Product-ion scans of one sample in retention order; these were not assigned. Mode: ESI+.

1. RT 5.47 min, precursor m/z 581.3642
207.0928 = 1;
233.0635 = 1;
243.1298 = 3;
303.1302 = 2;
331.1870 = 1;
375.2068 = 2;
407.2083 = 2;
569.2983 = 2;
578.3593 = 4;
578.6706 = 2;
578.8656 = 4;
579.0052 = 2;
579.3476 = 4;
581.3619 = 100

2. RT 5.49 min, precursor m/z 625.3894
177.0887 = 5;
331.9644 = 7;
393.9727 = 6;
413.9721 = 5;
415.9713 = 5;
455.9906 = 5;
475.9952 = 5;
477.9976 = 11;
540.0041 = 19;
541.0026 = 5;
558.0196 = 4;
622.0288 = 100;
623.0319 = 35;
625.3917 = 9

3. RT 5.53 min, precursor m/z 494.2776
133.0929 = 28;
177.0873 = 40;
207.0986 = 69;
247.2040 = 25;
253.1398 = 28;
283.1512 = 76;
419.1840 = 44;
420.1934 = 27;
437.1786 = 70;
490.3161 = 34;
490.8079 = 54;
490.9441 = 59;
491.2903 = 100;
492.2970 = 32

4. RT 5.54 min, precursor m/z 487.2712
121.0644 = 9;
177.0878 = 16;
207.1016 = 18;
277.0834 = 13;
365.1358 = 13;
383.1718 = 9;
401.1601 = 19;
407.2204 = 9;
419.1783 = 100;
420.1861 = 10;
437.1927 = 59;
438.1926 = 16;
442.1848 = 19;
485.2824 = 9

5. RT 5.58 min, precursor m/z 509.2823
163.0734 = 12;
177.0890 = 100;
178.0959 = 12;
207.1012 = 71;
223.1156 = 11;
239.1210 = 11;
248.1988 = 12;
253.1427 = 45;
283.1526 = 51;
284.1539 = 24;
429.3157 = 66;
430.3196 = 16;
431.3181 = 12;
507.3079 = 47

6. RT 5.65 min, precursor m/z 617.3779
133.0865 = 5;
207.0963 = 5;
239.1403 = 3;
283.1516 = 9;
317.2129 = 5;
320.2637 = 5;
321.2368 = 3;
323.1801 = 5;
365.1360 = 18;
366.1362 = 4;
539.9995 = 3;
551.8457 = 4;
614.8679 = 4;
617.3712 = 100

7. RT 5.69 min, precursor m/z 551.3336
133.0909 = 3;
177.0986 = 3;
207.0933 = 3;
247.1972 = 7;
253.1447 = 2;
281.1688 = 5;
283.1489 = 6;
407.2144 = 2;
472.2672 = 3;
539.2993 = 3;
548.3355 = 5;
548.8284 = 5;
549.3524 = 5;
551.3288 = 100

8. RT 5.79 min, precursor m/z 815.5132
155.0665 = 1;
171.0624 = 1;
177.0880 = 1;
186.0905 = 1;
200.1039 = 2;
214.1304 = 2;
230.1084 = 1;
243.1205 = 2;
271.1593 = 2;
283.1524 = 2;
355.1529 = 1;
551.2953 = 1;
813.8088 = 1;
815.5131 = 100

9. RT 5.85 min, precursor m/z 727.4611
149.0246 = 1;
165.0949 = 1;
170.0965 = 2;
177.0945 = 1;
199.0928 = 2;
207.1103 = 1;
257.1322 = 1;
271.1636 = 1;
287.1519 = 1;
303.1404 = 2;
325.2564 = 1;
423.1877 = 1;
481.2551 = 1;
727.4603 = 100

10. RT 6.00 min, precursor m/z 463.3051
136.0760 = 13;
137.0808 = 2;
156.0826 = 1;
165.0991 = 1;
180.1096 = 1;
207.1068 = 1;
243.1305 = 1;
337.1707 = 2;
374.3028 = 2;
378.2271 = 1;
410.1732 = 1;
433.1923 = 2;
461.3364 = 1;
463.3029 = 100

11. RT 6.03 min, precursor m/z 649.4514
154.0961 = 1;
177.0896 = 5;
178.0868 = 1;
207.0993 = 3;
208.1055 = 1;
236.0950 = 1;
237.1072 = 1;
239.1392 = 1;
253.1357 = 1;
261.2171 = 1;
283.1530 = 2;
313.1569 = 1;
375.2437 = 1;
649.4496 = 100

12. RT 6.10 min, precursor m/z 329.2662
95.0883 = 12;
121.1076 = 7;
135.1196 = 10;
157.0670 = 12;
186.2276 = 16;
187.1108 = 26;
188.1151 = 9;
213.1281 = 18;
227.1422 = 12;
237.2168 = 13;
269.1953 = 10;
311.2602 = 10;
326.3783 = 100;
327.3825 = 67

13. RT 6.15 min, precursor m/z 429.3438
123.0439 = 63;
133.0642 = 15;
150.0916 = 100;
151.0963 = 8;
177.0892 = 19;
179.0725 = 17;
196.0964 = 24;
207.0989 = 15;
253.1392 = 7;
283.1553 = 7;
311.2963 = 55;
312.2990 = 12;
369.1606 = 8;
426.3757 = 6

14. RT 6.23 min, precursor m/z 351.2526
131.0815 = 10;
177.0090 = 11;
241.0573 = 9;
251.0950 = 10;
293.1888 = 9;
309.2135 = 6;
311.1984 = 11;
312.1766 = 10;
313.2236 = 6;
329.1992 = 16;
331.2473 = 6;
332.1857 = 7;
349.2088 = 8;
351.2495 = 100

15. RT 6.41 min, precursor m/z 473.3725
109.1160 = 6;
121.0668 = 35;
156.1018 = 8;
236.2332 = 6;
238.2552 = 7;
282.2943 = 5;
295.1962 = 5;
309.2835 = 5;
311.2789 = 6;
351.2952 = 11;
352.3041 = 14;
353.3163 = 5;
471.3309 = 25;
473.3717 = 100

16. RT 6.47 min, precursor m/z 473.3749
112.0632 = 6;
113.0683 = 2;
121.0643 = 13;
125.0721 = 2;
169.0951 = 2;
238.2544 = 2;
282.2792 = 4;
308.2874 = 2;
309.2883 = 3;
351.3008 = 7;
352.3121 = 9;
353.3146 = 2;
471.3316 = 60;
473.3742 = 100

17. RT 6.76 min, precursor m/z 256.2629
91.0532 = 13;
95.0824 = 8;
102.0861 = 6;
105.0651 = 8;
107.0873 = 5;
111.0776 = 9;
121.1032 = 11;
131.0726 = 12;
134.1028 = 5;
141.0624 = 6;
143.0898 = 5;
145.1093 = 5;
166.9799 = 8;
256.2640 = 100

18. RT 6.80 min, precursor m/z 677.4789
131.0072 = 8;
164.1062 = 10;
177.0856 = 15;
231.1465 = 8;
331.2277 = 8;
345.2386 = 12;
347.2517 = 10;
349.2720 = 14;
350.2621 = 36;
351.2416 = 8;
353.2660 = 24;
393.2970 = 29;
394.3108 = 10;
677.4738 = 100

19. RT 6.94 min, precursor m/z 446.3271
107.0749 = 10;
109.0627 = 18;
121.0616 = 22;
136.0724 = 9;
137.0572 = 97;
146.0578 = 13;
159.0879 = 9;
164.1071 = 100;
165.1040 = 21;
188.0723 = 21;
193.0858 = 27;
194.0915 = 19;
210.1125 = 21;
239.1416 = 9

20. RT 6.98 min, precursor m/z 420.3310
120.0824 = 7;
121.0822 = 8;
154.0919 = 4;
171.1382 = 100;
172.1441 = 20;
177.0874 = 6;
255.0822 = 8;
311.1433 = 10;
367.2262 = 7;
417.3241 = 10;
418.3664 = 6;
420.3282 = 5

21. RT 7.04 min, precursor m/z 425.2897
131.0760 = 2;
133.0889 = 4;
149.0294 = 2;
223.0978 = 2;
315.1233 = 12;
316.1278 = 3;
343.2090 = 2;
367.2031 = 5;
408.2716 = 2;
409.3080 = 2;
421.2679 = 4;
422.4078 = 2;
423.2715 = 47;
425.2881 = 100

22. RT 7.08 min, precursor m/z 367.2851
130.9916 = 5;
132.9919 = 7;
142.9957 = 5;
174.9884 = 12;
185.0134 = 9;
187.0115 = 7;
199.0337 = 7;
211.0251 = 5;
323.1468 = 6;
324.3284 = 6;
345.2324 = 7;
349.3246 = 6;
364.2845 = 6;
367.2825 = 100

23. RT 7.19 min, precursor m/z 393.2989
123.0719 = 9;
174.9876 = 26;
177.0979 = 28;
195.0759 = 11;
199.0132 = 10;
281.1851 = 15;
309.1397 = 9;
313.1774 = 9;
344.2212 = 11;
345.1797 = 10;
351.1955 = 10;
377.3002 = 9;
391.3296 = 12;
393.2986 = 100

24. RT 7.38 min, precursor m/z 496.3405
164.1073 = 3;
165.1048 = 1;
186.0898 = 7;
187.0928 = 1;
214.0853 = 1;
232.0957 = 19;
233.1002 = 4;
286.2540 = 1;
304.2624 = 5;
305.2561 = 3;
306.2606 = 1;
496.3397 = 100

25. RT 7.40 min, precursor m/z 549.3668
121.0641 = 32;
148.0471 = 3;
164.1056 = 14;
165.1068 = 2;
232.0898 = 4;
245.0941 = 6;
246.0966 = 3;
287.1406 = 2;
301.1632 = 3;
358.2739 = 46;
359.2757 = 14;
427.2939 = 4;
428.3063 = 8;
549.3665 = 100

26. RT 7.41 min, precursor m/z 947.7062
137.0595 = 80;
149.0929 = 12;
164.1078 = 90;
165.1084 = 20;
186.0899 = 10;
193.0872 = 100;
194.0882 = 19;
210.1135 = 77;
211.1154 = 11;
232.0944 = 14;
470.3244 = 47;
471.3247 = 28;
496.3386 = 89;
497.3463 = 40

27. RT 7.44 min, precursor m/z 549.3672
121.0643 = 27;
122.0733 = 4;
147.0806 = 3;
164.1081 = 23;
245.0878 = 12;
358.2731 = 59;
359.2780 = 14;
373.2972 = 4;
427.2983 = 4;
428.3022 = 11;
443.3276 = 5;
521.3509 = 4;
547.3907 = 3;
549.3672 = 100

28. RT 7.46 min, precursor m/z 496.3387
177.0981 = 9;
186.0905 = 5;
220.0665 = 12;
232.0989 = 27;
233.1479 = 18;
234.1508 = 5;
290.1796 = 28;
304.2672 = 6;
440.2729 = 12;
441.2815 = 8;
493.3608 = 9;
494.3596 = 6;
494.4579 = 6;
496.3418 = 100

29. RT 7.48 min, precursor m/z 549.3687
121.0656 = 31;
122.0674 = 2;
148.0393 = 1;
231.0788 = 3;
232.0865 = 4;
245.0955 = 8;
246.0982 = 1;
358.2762 = 55;
359.2783 = 11;
360.2835 = 2;
427.2962 = 5;
428.3015 = 8;
429.3036 = 2;
549.3712 = 100

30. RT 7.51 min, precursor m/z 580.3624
121.0645 = 6;
124.0759 = 15;
136.0729 = 8;
164.1053 = 14;
186.0915 = 10;
214.0824 = 5;
232.0950 = 12;
283.1383 = 5;
470.3242 = 100;
471.3317 = 29;
537.3632 = 5;
560.3839 = 6;
577.4086 = 7;
577.6124 = 4

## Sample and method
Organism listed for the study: Actinomyces
MS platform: micrOTOF-Q II
Data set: Marine Actinos including LomC and Lym standards
